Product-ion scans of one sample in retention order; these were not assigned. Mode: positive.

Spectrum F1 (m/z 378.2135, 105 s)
peaks <- data.frame(Mz = c(97.1129, 113.1152, 115.0477, 123.0391, 155.1003, 157.1419, 183.0320, 300.1950, 315.1165, 318.1224, 320.3665, 333.0219, 360.2185, 361.2748),
  h = c(9.62, 10.83, 9.99, 21.20, 7.45, 7.19, 10.02, 8.15, 19.82, 15.04, 12.85, 10.71, 100.00, 23.33))

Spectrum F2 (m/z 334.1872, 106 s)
peaks <- data.frame(Mz = c(97.0805, 101.0941, 111.0979, 113.0700, 115.0339, 123.0389, 148.9680, 169.1416, 171.0508, 271.1687, 274.1696, 289.1958, 316.1119, 317.1008),
  h = c(13.72, 19.82, 10.98, 19.64, 22.78, 16.70, 17.85, 33.64, 14.23, 14.59, 14.89, 12.74, 100.00, 27.91))

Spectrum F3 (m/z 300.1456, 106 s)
peaks <- data.frame(Mz = c(98.0078, 114.1028, 139.0883, 169.1040, 226.1217, 240.1491, 240.9915, 242.1248, 254.0658, 255.1372, 264.2469, 265.2262, 282.1529, 283.1471),
  h = c(9.64, 15.06, 9.01, 11.94, 10.37, 27.71, 10.19, 19.36, 34.86, 56.79, 11.36, 9.88, 100.00, 93.07))

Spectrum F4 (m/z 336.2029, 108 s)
peaks <- data.frame(Mz = c(101.1176, 115.1286, 123.0951, 137.0220, 222.1368, 276.1772, 278.1172, 290.1611, 292.2373, 294.1930, 300.3233, 301.1717, 318.1721, 319.2677),
  h = c(6.88, 8.80, 10.32, 5.59, 14.17, 12.11, 8.15, 9.32, 6.48, 7.38, 13.34, 6.79, 100.00, 17.75))

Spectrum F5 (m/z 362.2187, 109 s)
peaks <- data.frame(Mz = c(97.1225, 99.0842, 113.0958, 232.2724, 281.2310, 299.1256, 302.1278, 304.7675, 316.2693, 317.2058, 327.2427, 343.3247, 344.2733, 345.2415),
  h = c(23.41, 15.76, 13.26, 11.72, 23.85, 26.07, 17.72, 15.05, 14.33, 19.43, 12.82, 13.04, 100.00, 54.00))

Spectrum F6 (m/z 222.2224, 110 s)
peaks <- data.frame(Mz = c(164.1074, 180.1745, 204.1385, 222.2224),
  h = c(0.61, 1.19, 1.78, 100.00))

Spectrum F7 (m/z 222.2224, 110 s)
peaks <- data.frame(Mz = c(109.1489, 113.1205, 138.1079, 160.0358, 162.1590, 163.1802, 164.1631, 176.1935, 178.1752, 186.1879, 194.0607, 204.1747, 205.1575, 207.1944),
  h = c(7.16, 21.22, 6.30, 4.09, 13.48, 6.81, 13.18, 7.92, 11.62, 6.40, 11.02, 100.00, 28.12, 5.86))

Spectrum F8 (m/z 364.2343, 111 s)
peaks <- data.frame(Mz = c(97.0355, 109.0985, 115.1398, 123.1363, 168.9996, 251.1361, 301.3658, 304.2829, 318.2205, 328.2283, 329.2716, 345.3003, 346.2641, 347.2594),
  h = c(13.99, 17.33, 12.81, 34.11, 19.29, 22.24, 15.75, 17.58, 14.11, 17.25, 11.89, 30.81, 100.00, 29.08))

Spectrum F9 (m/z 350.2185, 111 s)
peaks <- data.frame(Mz = c(115.0934, 123.0809, 133.1040, 135.0833, 143.0884, 171.1206, 218.1572, 275.8241, 332.1865, 332.2232, 332.2603),
  h = c(8.81, 5.90, 9.19, 6.19, 8.82, 100.00, 10.85, 4.81, 10.58, 10.80, 9.23))

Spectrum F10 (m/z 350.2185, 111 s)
peaks <- data.frame(Mz = c(123.1007, 171.1085, 218.1170, 224.1564, 262.2778, 272.2563, 276.0869, 290.1175, 291.2466, 292.2596, 304.1655, 331.3816, 332.2421, 333.2310),
  h = c(6.35, 86.96, 59.42, 6.10, 12.30, 6.02, 7.71, 17.96, 6.03, 9.91, 7.17, 7.28, 100.00, 27.76))

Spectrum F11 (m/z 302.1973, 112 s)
peaks <- data.frame(Mz = c(169.0237, 181.1783, 183.1307, 195.1543, 207.0369, 227.0995, 239.2114, 243.2111, 244.2837, 257.2098, 267.2346, 268.0923, 284.0768, 285.1338),
  h = c(14.94, 15.91, 13.96, 18.51, 15.05, 25.07, 36.57, 17.97, 12.71, 18.48, 13.42, 15.94, 78.08, 100.00))

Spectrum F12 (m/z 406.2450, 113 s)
peaks <- data.frame(Mz = c(123.0840, 171.0825, 199.1089, 276.1622, 343.1317, 346.3378, 347.9337, 360.2971, 361.2274, 362.3581, 370.3795, 387.3865, 388.2602, 389.2446),
  h = c(10.40, 7.89, 7.84, 16.39, 11.16, 22.77, 23.88, 8.59, 9.15, 8.42, 21.52, 17.50, 100.00, 37.33))

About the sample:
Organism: Homo sapiens
MS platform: LTQ Orbitrap Velos
Study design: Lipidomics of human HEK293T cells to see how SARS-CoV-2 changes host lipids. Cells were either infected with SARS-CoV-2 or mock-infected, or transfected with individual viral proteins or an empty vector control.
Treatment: SARS-CoV-2 infection (USA-WA1/2020)
Time: 24 h
Strain: HEK293T-ACE2
Material: cells
Data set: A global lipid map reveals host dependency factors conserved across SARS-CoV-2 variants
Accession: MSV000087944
